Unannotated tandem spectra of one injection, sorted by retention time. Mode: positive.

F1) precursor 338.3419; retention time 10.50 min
303.3589   100;
88.0801   65;
320.3273   61;
226.2389   29;
149.1003   17;
102.1216   16;
293.3177   15;
254.3183   14;
153.0859   12;
198.2529   10;
279.2550   10;
322.1346   9;
302.2637   9;
170.1363   8

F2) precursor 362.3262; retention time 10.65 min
260.1078   100;
345.3484   73;
259.1361   44;
344.3105   16;
306.1484   4;
316.1682   3;
327.3491   3;
260.9626   3;
302.1420   3;
321.4007   2;
292.0287   2;
304.2094   2;
287.1054   2;
272.1961   2

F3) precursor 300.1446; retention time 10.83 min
282.3222   100;
283.2805   31;
106.0559   19;
273.2890   15;
66.0263   13;
255.2545   6;
214.9431   4;
240.0611   4;
258.1111   4;
241.2757   3;
268.2061   3

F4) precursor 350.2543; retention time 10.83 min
171.1201   100;
143.0888   17;
115.0938   12;
133.1045   10;
350.2543   9;
218.1574   7;
135.0838   5;
117.0731   2;
144.1204   2

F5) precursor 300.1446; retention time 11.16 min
282.3435   100;
273.2895   34;
254.2794   12;
230.2412   11;
245.1419   9;
277.9211   8;
243.0903   7;
204.0661   5;
240.1066   4;
169.1711   4;
228.2814   4;
281.2766   3;
148.1021   2;
201.0804   2

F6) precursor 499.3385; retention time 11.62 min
441.2903   100;
439.3465   73;
412.2179   54;
482.3954   45;
415.3283   38;
382.9464   32;
490.9308   30;
381.1315   30;
359.3157   25;
458.2629   19;
427.2053   19;
413.4811   17;
398.0455   17;
467.4458   14

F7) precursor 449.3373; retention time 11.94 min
431.4152   100;
389.1018   50;
432.4933   32;
365.4331   29;
248.9480   23;
392.3698   19;
331.2886   18;
331.9899   16;
323.3964   14;
405.1285   14;
290.2752   11;
379.2641   11;
406.4063   10;
291.2826   10

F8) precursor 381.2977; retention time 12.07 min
363.2802   100;
315.3494   23;
323.3230   19;
321.3101   14;
307.3673   13;
362.4438   13;
364.3080   11;
345.2730   10;
247.2974   9;
336.2935   7;
316.1982   5;
313.3035   5;
257.0987   5;
289.3281   5

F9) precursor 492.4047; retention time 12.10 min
382.1883   100;
323.2264   49;
381.1846   39;
456.2257   37;
382.3012   32;
188.9609   25;
383.1820   19;
341.2368   12;
381.2950   10;
175.1115   10;
397.2613   9;
492.4071   8;
457.2205   8;
180.1440   5

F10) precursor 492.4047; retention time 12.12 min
456.2934   100;
457.2806   73;
455.2752   64;
433.2959   32;
474.4955   10;
447.4273   7;
475.3772   4;
434.1396   3;
484.4806   3;
458.2897   2;
432.3878   2

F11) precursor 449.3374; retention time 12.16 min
431.5076   100;
199.2558   27;
290.2751   23;
282.3332   22;
333.2374   21;
411.4307   15;
442.1242   12;
388.4138   12;
443.7415   9;
412.0378   9;
313.3881   9;
309.2489   8;
250.9972   8;
235.0732   7

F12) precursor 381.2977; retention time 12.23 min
363.3531   100;
137.1260   27;
289.2543   26;
364.3042   25;
240.1551   18;
315.3073   16;
267.2129   15;
336.8625   14;
225.1758   12;
323.1095   12;
360.2995   12;
123.1301   12;
345.2589   11;
288.3449   10

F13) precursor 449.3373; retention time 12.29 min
431.3795   100;
141.0677   20;
426.4354   14;
429.9701   13;
309.3437   13;
308.0821   12;
352.3412   11;
291.2609   11;
328.2577   11;
258.2594   11;
408.1007   10;
177.2214   9;
305.1698   9;
347.4316   8

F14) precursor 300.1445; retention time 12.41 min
282.2910   100;
272.1967   44;
283.3487   29;
169.1528   22;
234.2034   21;
255.3138   14;
212.2570   11;
213.2485   10;
192.1310   9;
258.1542   9;
80.9958   6;
281.2810   6;
158.0741   5;
180.1733   5

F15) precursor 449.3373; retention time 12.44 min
431.5226   100;
291.2297   24;
290.2964   20;
332.9410   14;
289.1536   13;
313.2450   12;
404.3315   11;
331.1184   11;
412.9987   11;
261.1664   10;
175.2128   10;
167.2032   10;
407.4180   9;
349.2855   9

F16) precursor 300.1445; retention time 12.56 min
282.1887   100;
273.3030   44;
283.1358   30;
272.2396   26;
240.3028   24;
242.1162   19;
258.2358   18;
176.0829   16;
277.0098   10;
168.1545   9;
257.1810   7;
184.1594   5;
106.1274   4;
283.9139   4

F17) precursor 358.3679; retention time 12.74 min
315.8170   100;
106.1141   49

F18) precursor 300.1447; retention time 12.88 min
282.3259   100;
283.3006   69;
265.1825   24;
226.2099   19;
258.2138   17;
173.1826   17;
241.1017   13;
184.0291   12;
89.0153   10;
169.2110   10;
81.1055   9;
240.1641   9;
106.0066   7;
277.2140   7

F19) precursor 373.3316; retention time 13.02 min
311.2953   100;
312.3267   35;
313.3302   25;
325.3299   16;
324.3276   7;
355.3386   7;
310.1922   6;
106.1389   5;
320.7568   5;
354.3493   5;
302.7433   5

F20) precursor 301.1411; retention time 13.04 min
245.1688   100;
283.2172   77;
189.0964   45;
265.9660   30;
275.1966   21;
121.0811   21;
284.9446   19;
205.2548   16;
132.9201   16;
229.2799   11;
233.0452   9;
168.0054   8;
128.9567   4;
255.3138   3

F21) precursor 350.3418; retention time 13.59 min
218.1519   100;
171.1037   99;
143.0791   6;
144.0920   5;
86.1200   4;
332.3344   4;
171.9284   3;
115.0687   3

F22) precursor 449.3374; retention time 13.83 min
431.3853   100;
432.2940   50;
142.1427   33;
438.4439   32;
290.1867   31;
388.9018   28;
85.0986   26;
413.5050   26;
362.1945   20;
396.4290   18;
291.2437   16;
309.1668   16;
435.8554   14;
392.0099   14

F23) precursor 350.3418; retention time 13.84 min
218.0938   100;
171.1046   100;
218.7444   8;
143.0679   7;
144.0832   6;
332.3112   4;
86.0899   4;
115.0173   2

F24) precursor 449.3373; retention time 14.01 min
431.4128   100;
432.4634   37;
389.2163   26;
324.3940   24;
290.3526   20;
413.4495   19;
362.3539   17;
333.1253   17;
331.2318   14;
337.2762   13;
288.8699   12;
396.3659   12;
390.8965   11;
142.1314   11

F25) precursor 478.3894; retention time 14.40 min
391.2675   100;
433.3791   43;
461.4726   13;
418.3919   10;
419.4610   5;
311.2909   5;
421.2431   4;
443.2131   3;
434.2485   3;
357.9710   3;
424.9543   2;
302.1429   2;
361.1080   2

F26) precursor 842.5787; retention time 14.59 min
485.3013   100;
463.3952   64;
486.2523   32;
657.6948   30;
487.3085   23;
824.7064   19;
726.5352   18;
783.7613   18;
464.2709   17;
825.6732   16;
785.4272   16;
823.8452   14;
784.5359   13;
505.4616   12

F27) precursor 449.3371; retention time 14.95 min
404.3333   100;
431.4705   49;
291.1990   39;
290.1203   33;
309.2772   26;
98.9882   16;
308.2836   15;
333.2264   11;
307.1605   10;
388.6710   9;
412.8362   9;
85.1189   8;
389.3466   8;
329.3589   7

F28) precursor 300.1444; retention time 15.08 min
212.1276   100;
273.2566   71;
258.2771   65;
280.1736   58;
268.2434   43;
211.1906   39;
264.2166   34;
245.3030   25;
243.2498   25;
93.1105   22;
214.8410   17;
276.9750   17;
254.1553   15;
226.2387   15

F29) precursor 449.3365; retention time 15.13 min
431.4260   100;
141.1376   99;
142.1435   77;
308.2520   46;
309.2138   44;
290.1736   40;
289.3588   37;
85.0136   36;
99.0589   29;
291.1935   27;
307.3549   26;
438.4244   20;
167.0887   18;
440.8772   17

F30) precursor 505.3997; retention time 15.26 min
487.5597   100;
445.3636   73;
496.9070   63;
488.7034   48;
469.8233   44;
390.0767   28;
446.2361   27;
389.3582   22;
387.2623   21;
243.2700   17;
388.0204   16;
348.9211   16;
338.3612   16;
385.7879   16

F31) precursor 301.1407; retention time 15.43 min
283.2751   100;
245.1128   52;
201.2583   16;
241.1693   16;
197.2182   16;
93.0840   15;
259.2478   15;
265.2519   14;
257.2992   13;
171.1593   12;
180.0113   9;
242.2036   8;
152.8720   8;
209.2477   8

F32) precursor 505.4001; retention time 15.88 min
488.4281   100;
487.4976   49;
444.4250   48;
475.0237   43;
385.3098   33;
329.1479   28;
463.2382   28;
333.2332   23;
285.2687   20;
283.1539   20;
174.0751   18;
445.1182   18;
389.3510   17;
391.3187   16

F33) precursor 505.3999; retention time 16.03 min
487.4474   100;
477.7638   36;
488.4968   34;
496.9424   32;
420.9166   31;
392.4187   30;
272.7641   25;
447.2774   25;
387.1574   24;
371.1985   24;
310.3564   24;
282.0955   23;
377.4182   22;
498.0781   21

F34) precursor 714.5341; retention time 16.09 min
184.0737   100;
185.0772   27;
186.0780   12;
125.0000   3

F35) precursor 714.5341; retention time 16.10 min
184.0277   100;
185.0112   29;
185.9866   13;
671.5609   2

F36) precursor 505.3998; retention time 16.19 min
487.6706   100;
496.7188   72;
488.5384   35;
469.6721   32;
447.3651   27;
445.3402   22;
421.3512   22;
388.1726   17;
387.0815   16;
252.1140   15;
148.8689   12;
464.3553   11;
393.3788   10;
419.9553   10

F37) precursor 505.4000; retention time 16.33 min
487.4253   100;
488.3812   65;
447.1921   51;
445.3657   36;
497.5037   32;
433.4613   23;
446.1841   22;
444.0925   16;
459.4567   14;
391.3714   13;
343.3399   13;
252.9711   12;
296.2319   10;
205.1877   10

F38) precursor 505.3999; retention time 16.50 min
487.5845   100;
447.4458   90;
488.5145   66;
497.0075   54;
470.2896   31;
460.4234   31;
393.4716   22;
423.3724   18;
444.6823   17;
388.3282   17;
205.1105   16;
378.9409   16;
449.5091   15;
387.2643   14

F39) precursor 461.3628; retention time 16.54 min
289.1596   100;
141.0744   79;
303.1327   73;
307.1847   63;
99.0430   48;
85.0801   45;
155.1006   44;
321.2027   41;
83.0588   9;
443.4598   8;
149.0916   6;
113.1150   6;
166.9846   5;
307.9670   2

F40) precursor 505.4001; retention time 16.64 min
487.6644   100;
497.0971   63;
488.5112   61;
283.2631   55;
367.4259   49;
385.3262   30;
469.4272   24;
446.1467   23;
407.4962   20;
338.3288   20;
434.4210   18;
413.1978   18;
267.1818   17;
471.3494   17

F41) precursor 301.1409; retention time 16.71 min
245.1864   100;
283.2793   99;
241.0765   64;
168.0323   56;
240.2565   48;
255.2562   41;
284.1816   32;
177.1017   31;
243.2449   30;
189.0201   22;
274.3000   21;
264.9580   14;
85.0157   13;
171.0548   12

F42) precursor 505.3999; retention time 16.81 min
487.5381   100;
488.5602   42;
469.2772   19;
447.5237   19;
445.3781   17;
496.8548   16;
446.5188   12;
283.2983   11;
419.8984   10;
477.5778   9;
423.2545   9;
461.4484   8;
281.1214   8;
227.1597   7

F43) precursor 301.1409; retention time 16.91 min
245.0737   100;
283.3177   84;
284.2452   47;
241.2002   19;
80.9026   16;
243.1905   14;
213.2592   10;
123.0868   9;
107.0598   8;
200.9586   8;
163.0544   7;
196.9034   6;
88.0954   4;
273.1873   4

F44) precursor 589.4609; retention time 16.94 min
531.4802   100;
339.4138   15;
572.5176   12;
327.3741   6;
530.5707   5;
571.4431   5;
578.5617   4;
529.5432   3;
247.2556   3;
349.2408   3;
251.2440   3;
553.2872   3;
546.5962   3;
404.4051   2

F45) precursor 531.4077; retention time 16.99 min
345.2553   100;
513.4020   41;
273.1784   41;
291.1680   29;
111.0692   8;
167.0998   4;
185.1363   4;
122.9379   2;
125.0797   2

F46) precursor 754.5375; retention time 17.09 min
184.0324   100;
694.5314   37;
695.5372   26;
570.5543   6;
693.6575   6;
571.6041   4

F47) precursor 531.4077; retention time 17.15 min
345.2396   100;
513.3735   45;
273.1644   44;
291.1597   27;
111.0537   6;
185.2298   4;
167.1261   3;
125.0680   2

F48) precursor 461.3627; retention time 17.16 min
289.0997   100;
303.1386   81;
141.0820   69;
155.1700   60;
99.1123   34;
85.0653   32;
307.2557   29;
321.2726   19;
148.9835   10;
113.0689   8;
289.8622   6;
301.7643   4;
443.4808   3;
167.1358   3

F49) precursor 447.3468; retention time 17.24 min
290.1389   100;
141.0841   79;
289.0954   62;
142.1189   37;
308.3032   29;
85.0703   28;
99.0362   24;
307.1693   17;
100.0666   11;
149.0141   8;
149.9497   4;
361.3745   2;
440.1804   2;
431.5297   2

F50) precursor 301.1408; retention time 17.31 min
245.0858   100;
259.1204   61;
108.9381   51;
255.7831   42;
284.2556   40;
160.1158   25;
215.0046   23;
243.8232   22;
187.1229   20;
226.9300   18;
228.2442   17;
110.0430   15;
165.1001   15;
183.1331   12

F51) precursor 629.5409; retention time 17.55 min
342.3430   100;
341.3658   66;
343.3362   37;
270.2420   6;
269.2289   5;
203.1411   4;
396.3663   2;
204.1503   2;
344.2861   2;
271.2279   2

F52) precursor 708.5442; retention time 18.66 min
184.0737   100;
185.0773   27;
186.0780   12;
125.0000   3

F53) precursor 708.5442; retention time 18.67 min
184.0135   100;
185.0167   30;
186.0018   12

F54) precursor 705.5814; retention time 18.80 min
184.0735   100;
185.0771   27;
186.0779   12

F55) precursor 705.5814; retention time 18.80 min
184.1074   100;
185.0538   30;
186.0606   23;
687.6714   20

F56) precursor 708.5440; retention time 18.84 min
184.0736   100;
185.0772   27;
186.0780   12;
125.0000   4

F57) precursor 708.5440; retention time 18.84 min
184.0177   100;
185.0160   34;
186.0501   14

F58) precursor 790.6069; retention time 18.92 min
184.0735   100;
262.2532   20;
649.5215   15;
605.5428   14;
227.2009   14;
309.2794   12;
95.0849   9;
119.0853   8;
363.2880   6;
658.0934   6;
582.6974   5;
94.9299   5;
124.9993   5;
549.2243   5

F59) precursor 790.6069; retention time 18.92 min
732.6116   100;
649.6427   27;
605.6395   14;
733.3295   3;
604.6273   2;
603.6608   2

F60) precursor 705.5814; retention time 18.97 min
184.0738   100;
185.0773   29;
186.0780   11;
125.0001   2

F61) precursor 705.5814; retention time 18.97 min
184.0530   100;
185.0629   30;
687.6999   15;
186.0428   15

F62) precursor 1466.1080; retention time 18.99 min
733.6971   100;
732.6666   69;
734.6780   52;
747.7170   14;
748.7020   10;
746.7308   9;
1407.2612   7;
916.8157   5;
917.7565   4;
915.7552   2

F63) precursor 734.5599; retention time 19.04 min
184.0074   100;
185.0001   28;
186.0207   11

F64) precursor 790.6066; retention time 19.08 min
732.6221   100;
649.6013   41;
605.6356   22;
733.3154   3;
604.7457   2

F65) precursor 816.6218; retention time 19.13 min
758.6208   100;
631.6597   34;
675.5967   12;
630.7150   5;
629.6455   5;
759.2938   4

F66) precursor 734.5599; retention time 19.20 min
184.0168   100;
185.0034   28;
185.9723   11;
350.2461   5

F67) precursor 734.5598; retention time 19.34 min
184.0465   100;
185.0352   27;
186.0370   11

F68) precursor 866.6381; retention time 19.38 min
808.7855   100;
807.8009   46;
781.7029   32;
806.7047   28;
504.4862   15;
526.3278   14;
681.8264   13;
790.2889   13;
840.6791   11;
717.6801   10;
603.7625   10;
779.6245   10;
769.3442   10;
858.2056   8

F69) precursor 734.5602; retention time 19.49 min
184.0739   100;
185.0453   25;
186.0418   13

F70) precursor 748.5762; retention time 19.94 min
184.0737   100;
185.0772   25;
186.0780   10;
125.0000   3

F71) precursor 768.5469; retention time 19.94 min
146.9821   100;
585.4870   86;
563.5043   52;
709.4798   24;
627.5268   21;
340.2936   10;
768.5524   9;
184.0737   8;
339.2902   6;
341.2962   5;
95.0854   3;
626.5245   3;
453.2382   3;
121.1013   2

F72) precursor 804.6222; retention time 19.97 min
746.6655   100;
761.5302   39;
663.6398   33;
605.6613   20;
745.6479   8;
619.5774   7;
747.3463   6;
414.4074   2

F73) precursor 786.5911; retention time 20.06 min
184.0736   100;
185.0772   22;
186.0780   8

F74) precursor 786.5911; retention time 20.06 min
183.9942   100;
185.0223   23;
186.0377   7;
504.3059   3;
726.5153   2;
727.5737   2

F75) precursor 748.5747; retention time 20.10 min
364.2997   100;
184.0423   67;
385.3223   35;
730.6049   16;
185.0493   16;
186.0713   5;
624.6527   4;
748.5837   2

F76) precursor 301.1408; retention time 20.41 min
268.7928   100;
245.1564   93;
282.3408   46;
283.2911   28;
217.1145   28;
259.1930   28;
143.0981   21;
159.1924   20;
171.0042   19;
284.2010   18;
179.0853   14;
243.0658   13;
240.2730   12;
228.2733   9

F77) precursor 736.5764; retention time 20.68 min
184.0737   100;
185.0773   25;
186.0780   10;
125.0001   3

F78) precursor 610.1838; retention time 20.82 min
355.0708   100;
221.0850   31;
285.0106   27;
281.0520   18;
299.0625   16;
149.0453   15;
400.9857   14;
239.0958   11;
415.0379   10;
266.9998   8;
418.9965   6;
344.9774   4;
167.0559   2;
225.0434   2

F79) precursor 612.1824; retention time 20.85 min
357.0687   100;
355.0708   64;
221.0849   46;
285.0104   44;
356.0713   38;
149.0452   35;
287.0076   34;
402.9830   25;
281.0520   22;
299.0625   21;
283.0487   20;
223.0814   19;
286.0103   19;
301.0599   17

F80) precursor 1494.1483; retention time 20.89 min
760.6758   100;
734.6102   95;
748.6786   15;
774.8225   12;
943.6888   7;
917.8411   4;
1435.1971   4;
761.5952   4;
945.7875   3;
944.7152   3;
946.8267   2

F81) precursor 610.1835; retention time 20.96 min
355.0706   100;
285.0104   39;
221.0848   34;
281.0518   20;
299.0622   19;
149.0452   19;
400.9853   17;
239.0956   12;
266.9997   11;
415.0375   9;
418.9962   7;
344.9770   6;
225.0430   3;
167.0556   3

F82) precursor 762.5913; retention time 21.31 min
184.0737   100;
185.0773   24;
186.0781   9;
125.0000   4

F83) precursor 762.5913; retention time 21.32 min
184.0226   100;
185.0081   27;
186.0117   7;
506.3436   4

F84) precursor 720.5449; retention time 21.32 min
579.6287   100;
578.6990   15;
577.6632   10;
580.3200   6

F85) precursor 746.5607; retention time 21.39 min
605.5425   100;
184.0736   80;
604.5408   12;
185.0770   9;
603.5383   8;
266.2560   4;
265.2535   3;
95.0861   3;
309.2990   2

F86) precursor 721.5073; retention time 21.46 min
580.6912   100;
578.6264   22;
579.6064   14;
577.6336   8;
663.8185   4;
184.0693   3

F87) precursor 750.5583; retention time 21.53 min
184.0736   100;
551.3306   24;
185.0773   23;
607.3926   18;
495.2669   14;
186.0780   9;
387.2926   7;
663.4614   4;
124.9993   3;
603.5189   3;
330.1576   2;
426.1948   2;
661.0716   2;
335.3193   2

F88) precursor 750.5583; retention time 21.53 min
663.5311   100;
184.0581   29;
364.3820   11;
607.5879   10;
185.0782   6;
387.2947   5;
664.7202   3;
652.6273   2

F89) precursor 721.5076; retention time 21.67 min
580.6857   100;
579.6089   28;
578.7063   20;
184.0813   16;
694.7513   5;
581.3359   3;
185.0612   3;
703.2514   3;
685.5002   3;
597.6747   3;
538.5145   3;
283.1976   2

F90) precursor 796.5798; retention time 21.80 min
737.5470   100;
613.6100   20;
655.6561   6;
738.2755   4;
184.0173   3;
654.6692   3

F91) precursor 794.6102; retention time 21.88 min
184.0352   100;
653.6441   86;
526.4090   13;
751.6050   9;
750.6307   8;
652.8049   8;
734.6688   3;
508.4758   3;
735.6053   3

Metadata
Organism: Homo sapiens
Acquired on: LTQ Orbitrap Velos
Study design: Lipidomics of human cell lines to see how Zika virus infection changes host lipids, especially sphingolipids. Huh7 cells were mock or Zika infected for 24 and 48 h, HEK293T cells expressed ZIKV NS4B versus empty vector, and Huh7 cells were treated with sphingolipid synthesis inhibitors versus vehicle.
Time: 72 h
Material: cultured cells (lipid extract)
Strain: Huh7 cell line
Dose: 5 uM
Method: positive ion mode lipidomics, LC-MS/MS
Data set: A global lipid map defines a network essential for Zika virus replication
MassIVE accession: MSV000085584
